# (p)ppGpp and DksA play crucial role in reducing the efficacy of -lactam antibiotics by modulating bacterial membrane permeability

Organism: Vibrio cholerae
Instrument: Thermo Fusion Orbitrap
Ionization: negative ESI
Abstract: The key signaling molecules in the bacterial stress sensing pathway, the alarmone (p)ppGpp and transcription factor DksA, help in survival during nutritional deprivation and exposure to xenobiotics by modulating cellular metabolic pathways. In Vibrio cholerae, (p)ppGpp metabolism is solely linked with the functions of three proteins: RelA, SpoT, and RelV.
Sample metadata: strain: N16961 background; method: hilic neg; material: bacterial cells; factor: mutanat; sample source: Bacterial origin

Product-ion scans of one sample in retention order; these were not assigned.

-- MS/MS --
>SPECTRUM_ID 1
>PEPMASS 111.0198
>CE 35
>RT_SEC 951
m/z,int
57.529,360
60.932,350
61.314,340
76.914,367
91.352,369
111.020,999

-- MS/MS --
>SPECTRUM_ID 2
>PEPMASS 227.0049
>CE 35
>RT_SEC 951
m/z,int
59.014,999
148.973,74
166.983,214

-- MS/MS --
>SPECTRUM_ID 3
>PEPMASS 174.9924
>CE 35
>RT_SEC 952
m/z,int
52.098,190
56.133,178
57.886,189
59.014,999
60.777,224
78.770,204
86.649,200
139.407,200
147.722,231

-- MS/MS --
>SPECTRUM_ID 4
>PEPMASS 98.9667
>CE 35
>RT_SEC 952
m/z,int
55.598,332
57.357,331
60.208,356
60.993,999
66.089,332
76.283,327
97.168,325

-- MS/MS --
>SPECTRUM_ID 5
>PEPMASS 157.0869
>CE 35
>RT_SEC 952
m/z,int
59.014,999

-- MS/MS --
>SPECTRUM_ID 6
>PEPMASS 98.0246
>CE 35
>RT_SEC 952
m/z,int
53.635,926
58.242,900
67.220,879
73.388,864
73.477,916
78.668,973
87.916,901
94.161,885
96.370,999

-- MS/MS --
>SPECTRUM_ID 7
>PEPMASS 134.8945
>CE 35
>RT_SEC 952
m/z,int
59.013,763
81.075,386
99.925,443
122.128,417
134.894,999

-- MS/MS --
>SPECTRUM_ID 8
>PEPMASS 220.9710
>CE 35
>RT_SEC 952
m/z,int
59.013,999
69.085,703
93.889,628
115.998,724
132.107,668
133.085,673

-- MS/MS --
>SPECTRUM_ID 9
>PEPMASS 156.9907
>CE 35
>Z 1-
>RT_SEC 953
m/z,int
59.014,999

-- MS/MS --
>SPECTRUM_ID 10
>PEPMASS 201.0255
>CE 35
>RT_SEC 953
m/z,int
59.014,999
69.067,131
105.131,136
111.112,142
190.957,144

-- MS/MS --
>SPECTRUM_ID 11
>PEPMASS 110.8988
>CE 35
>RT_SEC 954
m/z,int
51.568,909
60.850,960
107.111,999

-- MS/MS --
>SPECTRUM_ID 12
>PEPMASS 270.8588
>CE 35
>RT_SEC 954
m/z,int
51.632,343
51.983,372
54.155,318
70.767,336
71.091,327
92.584,362
173.544,999

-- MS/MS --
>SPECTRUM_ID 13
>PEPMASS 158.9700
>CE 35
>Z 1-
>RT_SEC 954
m/z,int
59.014,999
61.018,52

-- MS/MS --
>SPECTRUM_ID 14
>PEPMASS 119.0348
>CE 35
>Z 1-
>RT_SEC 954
m/z,int
59.014,999

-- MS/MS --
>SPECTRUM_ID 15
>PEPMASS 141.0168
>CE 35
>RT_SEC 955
m/z,int
59.014,999

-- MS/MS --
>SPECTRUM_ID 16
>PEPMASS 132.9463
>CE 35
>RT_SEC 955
m/z,int
57.041,153
59.014,999
75.906,156

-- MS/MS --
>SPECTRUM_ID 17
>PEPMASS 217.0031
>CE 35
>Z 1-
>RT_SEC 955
m/z,int
59.014,999
62.983,50
174.992,309
217.003,101

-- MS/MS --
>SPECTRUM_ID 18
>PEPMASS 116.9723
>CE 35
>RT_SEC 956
m/z,int
57.901,289
59.013,999
66.096,353
73.029,465
77.873,312
99.925,574
101.887,420

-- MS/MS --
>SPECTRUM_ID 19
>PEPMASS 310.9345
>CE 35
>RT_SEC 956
m/z,int
55.905,377
56.948,383
59.014,999
67.994,447
101.939,379
107.881,417
124.016,380
227.055,396

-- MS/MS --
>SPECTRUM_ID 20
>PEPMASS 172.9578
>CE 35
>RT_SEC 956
m/z,int
149.986,650
149.999,999
150.005,718
150.011,737
154.947,944
168.035,598

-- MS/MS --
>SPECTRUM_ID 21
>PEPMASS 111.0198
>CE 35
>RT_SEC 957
m/z,int
50.726,431
51.445,475
56.001,458
111.019,999

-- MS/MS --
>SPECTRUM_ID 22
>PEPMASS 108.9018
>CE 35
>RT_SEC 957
m/z,int
59.984,930
60.275,874
60.842,891
63.539,803
63.933,907
65.008,994
77.447,973
86.372,917
94.696,994
102.454,999

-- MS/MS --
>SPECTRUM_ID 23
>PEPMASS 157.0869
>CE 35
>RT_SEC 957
m/z,int
59.014,999

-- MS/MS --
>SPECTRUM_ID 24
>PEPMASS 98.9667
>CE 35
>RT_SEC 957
m/z,int
54.501,227
56.158,258
56.469,256
59.013,414
60.993,999
84.139,263
91.638,286
92.666,261
93.861,241

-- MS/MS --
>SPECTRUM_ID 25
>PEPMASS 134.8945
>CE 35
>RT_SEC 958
m/z,int
59.013,885
99.925,896
111.933,472
134.894,999

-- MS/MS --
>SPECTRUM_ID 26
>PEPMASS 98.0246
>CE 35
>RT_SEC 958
m/z,int
52.948,814
58.104,859
58.125,952
60.044,878
60.993,999
61.665,809
62.430,923
63.621,999
68.369,900
84.860,845

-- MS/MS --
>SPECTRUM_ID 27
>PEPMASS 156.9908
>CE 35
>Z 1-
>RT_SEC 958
m/z,int
59.014,999

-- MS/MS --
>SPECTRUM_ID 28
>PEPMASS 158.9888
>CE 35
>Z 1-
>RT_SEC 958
m/z,int
59.014,999
60.017,25
61.018,53

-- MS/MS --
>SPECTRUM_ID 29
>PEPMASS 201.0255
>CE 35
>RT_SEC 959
m/z,int
59.014,999
92.108,105
105.979,104
106.872,102

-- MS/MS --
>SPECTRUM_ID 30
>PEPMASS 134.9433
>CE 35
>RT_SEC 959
m/z,int
50.997,438
59.013,999
99.925,653
131.055,402

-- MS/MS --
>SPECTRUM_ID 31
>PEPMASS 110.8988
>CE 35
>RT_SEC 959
m/z,int
67.908,958
100.837,999

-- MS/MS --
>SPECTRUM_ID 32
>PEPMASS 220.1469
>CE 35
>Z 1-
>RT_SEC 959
m/z,int
59.013,730
146.182,298
205.123,504
220.147,999

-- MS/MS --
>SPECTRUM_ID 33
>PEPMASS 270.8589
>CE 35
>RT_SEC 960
m/z,int
59.013,943
88.939,573
149.997,999
163.166,525
210.881,542
263.731,550

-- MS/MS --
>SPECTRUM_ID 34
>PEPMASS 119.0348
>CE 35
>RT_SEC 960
m/z,int
59.014,999

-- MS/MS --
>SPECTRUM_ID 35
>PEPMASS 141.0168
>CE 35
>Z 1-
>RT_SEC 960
m/z,int
59.014,999

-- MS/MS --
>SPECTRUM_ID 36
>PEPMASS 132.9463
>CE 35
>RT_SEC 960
m/z,int
59.013,999
66.018,149
92.941,135
100.863,128

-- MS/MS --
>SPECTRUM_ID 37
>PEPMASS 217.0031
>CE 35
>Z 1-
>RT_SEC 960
m/z,int
59.014,999
70.065,56
80.905,56
174.992,249

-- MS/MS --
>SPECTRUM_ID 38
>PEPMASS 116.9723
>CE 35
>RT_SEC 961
m/z,int
59.013,999
62.885,256
63.093,221
99.925,299

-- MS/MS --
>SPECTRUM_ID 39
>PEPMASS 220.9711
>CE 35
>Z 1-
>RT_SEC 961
m/z,int
59.013,999
73.029,351
77.977,290
86.905,335
86.991,346
97.907,361
112.092,305
144.957,314

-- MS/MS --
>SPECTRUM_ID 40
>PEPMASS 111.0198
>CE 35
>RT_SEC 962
m/z,int
51.123,506
55.326,393
57.235,447
64.115,455
65.786,504
67.271,427
67.523,520
72.867,456
75.929,503
78.347,503
100.069,446
111.020,999

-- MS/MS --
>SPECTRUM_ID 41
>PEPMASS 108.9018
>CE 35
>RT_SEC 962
m/z,int
57.988,999
72.927,822
83.878,890
88.881,828
101.115,772

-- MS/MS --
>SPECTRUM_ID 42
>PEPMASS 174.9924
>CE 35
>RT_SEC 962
m/z,int
59.014,999
94.020,152
108.987,148
122.995,194
126.918,162

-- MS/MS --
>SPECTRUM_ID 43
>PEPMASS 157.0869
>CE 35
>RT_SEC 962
m/z,int
59.014,999

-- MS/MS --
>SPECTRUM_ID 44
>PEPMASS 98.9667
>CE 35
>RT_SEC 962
m/z,int
58.033,270
59.013,430
60.993,999
62.036,287

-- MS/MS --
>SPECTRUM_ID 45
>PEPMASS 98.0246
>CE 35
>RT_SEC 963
m/z,int
55.943,999
56.976,852
57.039,951
88.878,889

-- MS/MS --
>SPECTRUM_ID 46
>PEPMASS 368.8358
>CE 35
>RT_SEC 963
m/z,int
107.124,792
143.084,860
150.003,783
150.010,999
156.004,814
293.969,742

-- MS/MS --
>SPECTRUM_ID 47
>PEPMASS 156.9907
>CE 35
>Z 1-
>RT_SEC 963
m/z,int
59.014,999

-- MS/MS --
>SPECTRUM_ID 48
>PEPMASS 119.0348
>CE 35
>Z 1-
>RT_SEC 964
m/z,int
59.014,999

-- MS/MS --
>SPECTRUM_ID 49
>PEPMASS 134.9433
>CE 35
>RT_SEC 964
m/z,int
59.013,999
90.015,471
111.845,439

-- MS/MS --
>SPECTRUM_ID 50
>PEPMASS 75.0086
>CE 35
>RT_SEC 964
m/z,int
54.178,359
59.630,364
75.008,999

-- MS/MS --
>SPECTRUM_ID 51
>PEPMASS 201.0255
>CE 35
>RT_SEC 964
m/z,int
55.975,117
59.014,999
117.999,134
143.900,134

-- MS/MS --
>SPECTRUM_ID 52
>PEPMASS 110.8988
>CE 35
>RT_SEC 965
m/z,int
52.332,837
52.833,851
55.947,799
58.352,898
63.432,987
68.628,812
71.286,818
97.062,999
102.774,841
103.267,800
105.154,888

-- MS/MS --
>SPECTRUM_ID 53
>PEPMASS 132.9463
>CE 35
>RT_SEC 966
m/z,int
59.014,999
59.015,243
64.899,205
67.677,196
69.403,192
93.481,176
98.751,178
107.650,194

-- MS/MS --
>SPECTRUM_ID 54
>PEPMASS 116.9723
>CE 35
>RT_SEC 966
m/z,int
56.981,327
59.013,999
73.029,507

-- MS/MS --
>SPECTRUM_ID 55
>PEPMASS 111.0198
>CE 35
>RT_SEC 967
m/z,int
51.051,535
62.661,456
86.232,564
88.336,546
111.019,999

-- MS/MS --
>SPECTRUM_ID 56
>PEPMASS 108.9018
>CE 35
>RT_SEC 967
m/z,int
63.739,805
67.412,720
68.967,837
78.254,727
81.482,810
103.472,999

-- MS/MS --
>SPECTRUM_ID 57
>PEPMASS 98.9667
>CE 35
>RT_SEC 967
m/z,int
58.248,306
60.993,999
65.665,295
69.014,234
87.831,235

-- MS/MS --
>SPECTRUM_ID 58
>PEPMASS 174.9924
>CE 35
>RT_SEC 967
m/z,int
53.252,178
59.014,999
84.697,207
91.300,184
132.981,224
135.934,208
166.456,186

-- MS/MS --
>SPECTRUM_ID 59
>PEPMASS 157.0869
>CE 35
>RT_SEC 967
m/z,int
59.014,999

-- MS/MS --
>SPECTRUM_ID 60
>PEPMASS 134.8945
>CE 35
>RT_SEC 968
m/z,int
56.944,337
59.013,999
70.954,437
86.889,320
99.925,560
134.894,896

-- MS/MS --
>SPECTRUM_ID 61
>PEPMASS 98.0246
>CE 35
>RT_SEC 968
m/z,int
57.234,852
65.221,955
69.508,764
72.099,867
79.120,869
79.546,851
80.392,987
80.914,894
95.646,999
96.474,836

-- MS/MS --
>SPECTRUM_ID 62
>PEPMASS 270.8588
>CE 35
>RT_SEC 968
m/z,int
59.014,803
78.029,859
110.989,810
149.987,999
150.012,809
175.014,805
207.776,761
232.085,722
238.834,702
245.786,714

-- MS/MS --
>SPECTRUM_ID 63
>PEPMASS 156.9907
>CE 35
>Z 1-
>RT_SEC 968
m/z,int
59.014,999

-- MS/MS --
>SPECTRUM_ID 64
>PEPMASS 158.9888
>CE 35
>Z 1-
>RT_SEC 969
m/z,int
59.014,999
60.017,34
61.018,44

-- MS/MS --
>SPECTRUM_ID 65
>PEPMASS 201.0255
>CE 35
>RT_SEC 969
m/z,int
59.014,999
68.000,100
85.967,102
179.981,118

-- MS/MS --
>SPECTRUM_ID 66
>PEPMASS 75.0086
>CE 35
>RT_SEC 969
m/z,int
58.227,341
75.008,999

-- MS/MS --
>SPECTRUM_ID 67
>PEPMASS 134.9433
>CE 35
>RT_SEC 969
m/z,int
54.019,433
59.013,999
63.964,492
86.995,433

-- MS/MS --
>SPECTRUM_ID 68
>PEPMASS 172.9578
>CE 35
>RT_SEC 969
m/z,int
56.769,284
63.613,284
66.526,293
67.462,294
98.671,322
101.870,315
106.385,330
117.181,319
119.220,341
122.601,322
130.891,338
132.298,287
154.947,999
161.436,331

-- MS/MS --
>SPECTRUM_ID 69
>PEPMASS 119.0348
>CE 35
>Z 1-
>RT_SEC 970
m/z,int
59.014,999

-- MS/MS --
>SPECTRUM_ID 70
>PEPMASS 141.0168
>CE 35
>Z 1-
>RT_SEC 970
m/z,int
59.014,999

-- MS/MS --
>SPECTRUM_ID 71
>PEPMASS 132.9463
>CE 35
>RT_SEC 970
m/z,int
53.291,168
53.620,154
59.014,999
60.572,137
77.327,140
115.003,159
126.056,151
129.534,162

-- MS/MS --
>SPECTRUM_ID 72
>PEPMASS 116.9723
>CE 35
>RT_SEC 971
m/z,int
55.892,409
59.013,999
73.029,854
75.008,400
76.043,433
79.091,428
83.924,426
99.925,393
109.024,370

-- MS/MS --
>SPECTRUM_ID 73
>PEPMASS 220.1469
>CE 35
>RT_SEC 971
m/z,int
59.013,341
85.113,152
166.983,235
169.020,189
205.123,226
220.146,999

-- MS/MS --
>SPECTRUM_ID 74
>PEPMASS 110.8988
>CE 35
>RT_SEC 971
m/z,int
58.951,974
73.900,892
84.048,999

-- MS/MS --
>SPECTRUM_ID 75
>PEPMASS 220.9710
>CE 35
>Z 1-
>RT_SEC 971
m/z,int
59.013,999
166.983,625
185.117,340
196.047,308
200.854,325
212.013,312

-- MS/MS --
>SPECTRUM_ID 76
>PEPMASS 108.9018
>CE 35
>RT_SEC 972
m/z,int
50.040,873
70.883,999
72.080,873
92.880,881
93.891,760
95.132,797
101.893,962

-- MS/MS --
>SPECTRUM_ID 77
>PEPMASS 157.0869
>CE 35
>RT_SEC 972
m/z,int
59.014,999

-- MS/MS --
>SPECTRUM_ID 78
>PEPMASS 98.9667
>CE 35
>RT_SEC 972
m/z,int
59.014,438
60.993,999
78.378,253

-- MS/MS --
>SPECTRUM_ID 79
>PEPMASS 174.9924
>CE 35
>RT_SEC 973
m/z,int
53.446,156
59.013,999
76.663,185
93.894,165
103.546,188
157.233,169

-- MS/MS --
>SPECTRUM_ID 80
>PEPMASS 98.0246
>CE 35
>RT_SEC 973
m/z,int
71.707,980
75.626,939
79.397,949
81.923,999

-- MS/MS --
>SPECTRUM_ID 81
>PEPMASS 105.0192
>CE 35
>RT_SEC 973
m/z,int
59.014,999

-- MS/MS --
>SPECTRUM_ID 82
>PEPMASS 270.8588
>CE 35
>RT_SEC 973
m/z,int
59.013,999
60.908,806
71.089,842
131.083,711
150.013,887
161.077,671
173.930,750
219.892,705

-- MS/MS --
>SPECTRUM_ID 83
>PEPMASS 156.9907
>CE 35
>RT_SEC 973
m/z,int
59.014,999

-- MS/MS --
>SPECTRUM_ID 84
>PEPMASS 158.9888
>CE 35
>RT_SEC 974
m/z,int
59.014,999
60.017,21
60.993,21
61.018,54

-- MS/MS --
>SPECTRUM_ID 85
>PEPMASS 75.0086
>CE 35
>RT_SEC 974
m/z,int
50.782,237
58.342,252
59.282,231
59.455,231
60.068,240
61.507,267
63.315,256
68.164,210
75.008,999

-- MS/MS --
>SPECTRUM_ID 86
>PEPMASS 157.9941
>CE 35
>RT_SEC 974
m/z,int
59.014,999
60.017,248
153.849,23

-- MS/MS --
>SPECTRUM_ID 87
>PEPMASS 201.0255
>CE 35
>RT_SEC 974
m/z,int
51.513,115
59.014,999
91.465,120
122.679,123
173.554,324

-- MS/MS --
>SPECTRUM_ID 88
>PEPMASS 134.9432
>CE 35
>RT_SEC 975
m/z,int
59.014,999
60.948,623
92.025,811
99.925,798

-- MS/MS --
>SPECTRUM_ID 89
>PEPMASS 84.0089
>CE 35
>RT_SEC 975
m/z,int
61.431,936
61.831,999
68.618,800
73.264,790
76.724,838
80.457,961

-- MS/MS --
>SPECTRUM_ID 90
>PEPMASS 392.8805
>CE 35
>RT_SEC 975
m/z,int
59.013,999
73.049,330
85.065,322
156.990,482
172.972,358
241.901,331

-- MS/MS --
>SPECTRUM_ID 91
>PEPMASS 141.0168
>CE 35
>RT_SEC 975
m/z,int
59.014,999
78.918,24
